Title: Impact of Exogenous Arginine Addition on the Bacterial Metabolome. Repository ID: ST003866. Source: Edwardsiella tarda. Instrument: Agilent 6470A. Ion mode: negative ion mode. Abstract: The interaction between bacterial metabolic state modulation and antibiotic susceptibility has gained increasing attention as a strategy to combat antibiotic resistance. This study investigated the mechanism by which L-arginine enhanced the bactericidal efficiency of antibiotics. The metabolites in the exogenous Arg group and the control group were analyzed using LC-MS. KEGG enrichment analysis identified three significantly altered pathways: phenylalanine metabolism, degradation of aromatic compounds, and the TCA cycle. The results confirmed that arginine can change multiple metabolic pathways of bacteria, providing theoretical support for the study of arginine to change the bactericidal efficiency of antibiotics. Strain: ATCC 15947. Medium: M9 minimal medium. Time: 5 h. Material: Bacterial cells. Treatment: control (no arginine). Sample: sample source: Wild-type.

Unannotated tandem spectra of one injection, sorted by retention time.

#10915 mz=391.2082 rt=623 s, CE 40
strong (>30%): 112.984 255.233 323.220
medium (5-30%): 323.263
weak (<5%): 77.035 115.086 175.968 266.986 324.227 352.070 370.991

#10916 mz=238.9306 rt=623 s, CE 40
strong (>30%): 102.956 223.028
medium (5-30%): 74.990 91.021 149.008
weak (<5%): 54.078 77.011 138.902 223.003 224.029 224.779

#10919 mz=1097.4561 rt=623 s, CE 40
strong (>30%): 267.233 435.253 503.240
medium (5-30%): 78.958 110.984 112.984 167.011 277.790 408.141 695.159 893.506 955.477
weak (<5%): 97.110 225.865

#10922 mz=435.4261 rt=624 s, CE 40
strong (>30%): 267.233
medium (5-30%): 78.958 110.984 167.011 268.236
weak (<5%): 185.021 267.304

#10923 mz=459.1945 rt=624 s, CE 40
strong (>30%): 112.984 255.233 323.220
medium (5-30%): 180.972
weak (<5%): 65.004 68.975 152.058 348.708

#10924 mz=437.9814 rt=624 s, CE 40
strong (>30%): 267.233 268.236 269.239
medium (5-30%): 78.958 110.984 167.010 169.015 270.242
weak (<5%): 80.962 104.974 112.988 168.014 185.021 187.025 268.188 269.276

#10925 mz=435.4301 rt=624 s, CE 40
strong (>30%): 267.234
medium (5-30%): 78.958 110.984 167.011 268.236
weak (<5%): 185.021 267.165

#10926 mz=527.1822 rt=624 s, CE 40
strong (>30%): 112.984 255.233 323.220
medium (5-30%): 180.972 391.210
weak (<5%): 56.080 63.068 69.952 78.958 178.995 248.958 482.925

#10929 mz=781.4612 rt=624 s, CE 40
strong (>30%): 267.233 435.252
medium (5-30%): 78.958 110.984 167.011 217.967 217.994 255.232 323.221 503.241 713.481
weak (<5%): 84.918 185.022 265.982 267.184 268.236 436.251

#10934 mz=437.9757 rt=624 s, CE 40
strong (>30%): 267.233 268.236 269.239
medium (5-30%): 78.958 110.984 167.011 169.015 270.242
weak (<5%): 80.962 111.987 112.989 168.014 185.021 187.026 267.282 270.213

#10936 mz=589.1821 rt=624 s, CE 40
strong (>30%): 112.984 115.919 130.943 248.960
medium (5-30%): 100.932 146.960 174.955 180.972 219.182 316.948 385.190
weak (<5%): 116.919 116.928 219.208 250.941 267.234 384.937 453.182

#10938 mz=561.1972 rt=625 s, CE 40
strong (>30%): 218.146 267.233 493.211
medium (5-30%): 78.958 102.955 110.984 152.995 167.010 189.924 211.779 218.119 249.311 255.234 485.587 493.289 540.396

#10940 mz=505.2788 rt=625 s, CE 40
strong (>30%): 267.233 268.236 269.239 437.257
medium (5-30%): 78.958 110.984 152.995 167.011 168.014 169.015 218.147 253.218 309.280 435.253 436.258
weak (<5%): 185.021 218.110 437.189

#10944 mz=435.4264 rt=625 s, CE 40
strong (>30%): 267.233
medium (5-30%): 78.958 110.984 167.010
weak (<5%): 185.021 268.236

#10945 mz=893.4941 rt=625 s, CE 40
strong (>30%): 267.233 435.251
medium (5-30%): 78.958 110.984 167.010 893.493
weak (<5%): 185.021 268.236 436.255

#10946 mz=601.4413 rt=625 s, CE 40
strong (>30%): 255.232 323.220
medium (5-30%): 533.455
weak (<5%): 78.958 152.995 223.863 255.263 267.233 268.240 410.029

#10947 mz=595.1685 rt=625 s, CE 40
strong (>30%): 112.984 255.232 323.219
medium (5-30%): 99.924 100.924 180.972 248.960 339.159 391.208
weak (<5%): 78.958 115.920 177.903 459.195

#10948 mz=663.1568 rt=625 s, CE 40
strong (>30%): 112.984 255.234 323.222
medium (5-30%): 78.958 180.973 248.961 385.190 390.756 391.208 402.924 405.455 459.196 595.430 655.427

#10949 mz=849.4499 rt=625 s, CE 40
strong (>30%): 267.233 435.251
medium (5-30%): 78.958 110.984 112.984 167.011 219.147 255.233 323.220 503.239 713.477
weak (<5%): 185.021 204.089 219.121 234.998 238.001 240.143 839.560

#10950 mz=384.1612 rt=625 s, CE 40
strong (>30%): 99.925 112.984
medium (5-30%): 115.919 116.927 180.973 217.840 217.866 248.960 255.233 358.181 384.163
weak (<5%): 146.959 149.150 355.021 355.178

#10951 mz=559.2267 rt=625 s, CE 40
strong (>30%): 78.958 152.995 255.233 423.251
medium (5-30%): 109.108 110.984 112.984 153.998 167.011 217.793 217.836 217.874 224.794 262.912 347.116 421.236 422.238 491.239

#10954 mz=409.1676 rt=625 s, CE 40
strong (>30%): 115.920 130.943 241.217
medium (5-30%): 50.066 78.958 100.932 152.995 218.861 218.898 221.071 221.092 221.114 241.181 317.903

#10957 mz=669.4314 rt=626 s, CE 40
strong (>30%): 255.233 323.220
medium (5-30%): 112.984 219.120 533.458
weak (<5%): 115.920 123.870 167.928 310.138 484.291 624.098

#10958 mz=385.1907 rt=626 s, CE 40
strong (>30%): 112.984
medium (5-30%): 180.972 217.862 248.960 385.191
weak (<5%): 99.925 100.924 115.919 116.928 117.927 118.965 146.960 160.976 255.233 353.164 355.182 357.197 359.182

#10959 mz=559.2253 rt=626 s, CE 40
strong (>30%): 78.958 152.995 255.233 423.253
medium (5-30%): 110.984 112.985 153.998 167.010 217.846 222.959 222.982 255.260 421.235 422.241 491.241
weak (<5%): 295.262

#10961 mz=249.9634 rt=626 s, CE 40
strong (>30%): 79.956 112.984 113.988
medium (5-30%): 79.874 80.987

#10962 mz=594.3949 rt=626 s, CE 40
strong (>30%): 78.958 99.925 112.984 152.995 255.233 323.221 338.156 594.395
medium (5-30%): 153.007 167.010 224.771 224.792 224.860 267.232 297.299 336.225 391.209 459.194

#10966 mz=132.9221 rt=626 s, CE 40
strong (>30%): 115.920
medium (5-30%): 100.932 116.919 117.917 132.922
weak (<5%): 99.925 102.931 115.899

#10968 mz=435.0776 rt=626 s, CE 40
strong (>30%): 267.233
medium (5-30%): 78.958 110.984 167.011
weak (<5%): 185.021 267.304 268.236

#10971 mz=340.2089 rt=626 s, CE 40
strong (>30%): 61.987
medium (5-30%): 218.046 218.072 340.210
weak (<5%): 93.016 100.133 140.098 154.852 216.988

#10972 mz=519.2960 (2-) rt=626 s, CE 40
strong (>30%): 78.958 167.010 218.672 267.233
medium (5-30%): 104.952 110.975 110.983 152.995 164.927 194.937 218.646 254.220 303.435 355.741 387.162 435.255 519.296 996.877

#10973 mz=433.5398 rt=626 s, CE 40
strong (>30%): 78.958 110.984 267.233
medium (5-30%): 58.949 167.012 175.867 224.771 240.989 265.217 352.984

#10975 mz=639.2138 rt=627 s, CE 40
strong (>30%): 267.233 435.251
medium (5-30%): 78.958 110.984 112.984 167.010 218.200 503.238
weak (<5%): 152.994 185.021 218.225 234.998 267.302 268.236 335.220 436.258 457.234 504.246

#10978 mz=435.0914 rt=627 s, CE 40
strong (>30%): 267.233
medium (5-30%): 78.958 110.984 167.010
weak (<5%): 185.021 267.165 268.236

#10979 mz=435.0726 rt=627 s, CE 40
strong (>30%): 267.233
medium (5-30%): 78.958 110.984 167.010
weak (<5%): 185.021 267.303 268.237

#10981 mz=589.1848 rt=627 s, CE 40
strong (>30%): 112.984 115.919 130.943 248.960
medium (5-30%): 100.932 180.972 316.947 385.189
weak (<5%): 78.958 99.925 146.960 147.084 152.995 174.956 242.944 250.942 317.952 384.935

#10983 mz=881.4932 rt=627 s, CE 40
strong (>30%): 255.233 267.233 423.250 435.251
medium (5-30%): 78.958 110.984 167.010 185.022 268.236 881.506
weak (<5%): 139.166 201.139 376.385 488.752

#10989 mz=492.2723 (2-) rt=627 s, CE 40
strong (>30%): 256.236 267.233 295.264 424.253
medium (5-30%): 78.958 152.995 196.037 227.201 255.233
weak (<5%): 110.984 140.011 167.011 214.048 221.142 224.031 268.236 296.266 435.250

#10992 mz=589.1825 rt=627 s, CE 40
strong (>30%): 112.984 115.920 130.943 248.960
medium (5-30%): 100.932 180.972 316.947 385.191
weak (<5%): 78.958 146.960 147.083 152.995 174.956 242.944 248.990 250.942 267.234 384.938

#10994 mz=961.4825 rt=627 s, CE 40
strong (>30%): 267.233 435.251
medium (5-30%): 78.958 110.984 167.011 217.961 217.988 268.237 503.238 893.490
weak (<5%): 185.021 435.315 436.256

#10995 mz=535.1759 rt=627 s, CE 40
strong (>30%): 78.958 535.177
medium (5-30%): 84.047 115.919 116.927 152.994 178.883 179.891 193.907 196.894 217.944 217.991 224.775 224.796 255.232 256.235 491.188 496.758

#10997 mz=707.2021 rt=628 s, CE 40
strong (>30%): 112.984 267.233 435.252 503.239
medium (5-30%): 78.958 110.984 167.011
weak (<5%): 159.996 180.973 185.022 230.026 234.998 268.237 335.222 378.940 487.833 503.323 593.216

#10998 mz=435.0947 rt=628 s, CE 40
strong (>30%): 267.233
medium (5-30%): 78.958 110.984 167.010
weak (<5%): 185.021 218.759 267.302 268.237

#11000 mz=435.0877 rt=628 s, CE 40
strong (>30%): 267.234
medium (5-30%): 78.958 110.984 167.011
weak (<5%): 185.021 267.165 268.236

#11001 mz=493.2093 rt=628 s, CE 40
strong (>30%): 267.233 435.252 493.211
medium (5-30%): 78.958 110.984 152.995 167.011 227.200 228.205 257.239 268.236 295.263 296.267 425.255
weak (<5%): 185.022 255.234 256.237 325.193

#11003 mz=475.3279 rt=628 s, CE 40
strong (>30%): 78.958 152.994 304.049

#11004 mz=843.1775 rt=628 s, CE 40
strong (>30%): 112.984 267.233 503.240
medium (5-30%): 78.958 110.984 167.011 180.972 186.001 248.961 268.238 435.253 571.243 593.208 694.837 721.942
weak (<5%): 64.058 65.980

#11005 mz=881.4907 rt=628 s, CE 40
strong (>30%): 255.233 267.233 423.252 435.251
medium (5-30%): 78.958 110.984 167.010 268.236 490.266 643.705 694.843 881.502
weak (<5%): 71.059 131.874 229.234 256.239 454.694 871.081

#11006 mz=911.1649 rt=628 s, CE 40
strong (>30%): 112.984 267.233 503.239
medium (5-30%): 78.958 110.984 167.011 177.951 180.972 224.786 248.960 268.237 316.948 378.941 435.254 446.931 571.222 589.342 639.222

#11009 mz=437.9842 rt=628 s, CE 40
strong (>30%): 267.233 268.236 269.239
medium (5-30%): 78.958 110.984 167.010 168.014 169.015 270.242
weak (<5%): 80.962 111.988 112.988 185.021 186.025 187.026 223.271 269.274

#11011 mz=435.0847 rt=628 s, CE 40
strong (>30%): 267.233
medium (5-30%): 78.958 110.984 167.011
weak (<5%): 185.021 268.237

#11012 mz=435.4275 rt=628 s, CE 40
strong (>30%): 267.233
medium (5-30%): 78.958 110.984 167.011
weak (<5%): 185.021 267.165 268.236

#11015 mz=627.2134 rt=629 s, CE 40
strong (>30%): 255.233 423.252
medium (5-30%): 78.958 110.984 112.984 167.011 218.007 218.034 491.237
weak (<5%): 54.918 93.972

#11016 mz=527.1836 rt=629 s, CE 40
strong (>30%): 112.984 218.758 255.233 323.220
medium (5-30%): 78.958 137.862 217.985 218.020 218.779 260.289 312.754 490.740

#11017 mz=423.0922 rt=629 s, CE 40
strong (>30%): 255.233
medium (5-30%): 78.958 110.984 167.010
weak (<5%): 185.021 256.236

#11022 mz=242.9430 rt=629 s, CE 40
strong (>30%): 146.960 174.955
medium (5-30%): 118.965
weak (<5%): 103.935 160.976 222.980

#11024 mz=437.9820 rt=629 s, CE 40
strong (>30%): 267.233 268.236 269.239
medium (5-30%): 78.958 110.984 167.010 169.015 270.242
weak (<5%): 80.962 112.988 168.014 185.021 187.026 269.169 269.328

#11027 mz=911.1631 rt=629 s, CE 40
strong (>30%): 112.984 267.232 503.236
medium (5-30%): 78.958 167.010 180.971 248.959 255.232 260.038 316.946 327.719 435.251 446.925 514.910 571.229 593.205 639.211 694.289

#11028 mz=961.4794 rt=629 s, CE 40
strong (>30%): 267.233 435.251
medium (5-30%): 78.958 110.984 167.011 503.236 893.482
weak (<5%): 78.889 84.958 138.122 185.022 224.798 267.206 268.235 436.254 587.555 625.252 894.502

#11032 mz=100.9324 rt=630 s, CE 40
strong (>30%): 100.932
weak (<5%): 83.930 86.000
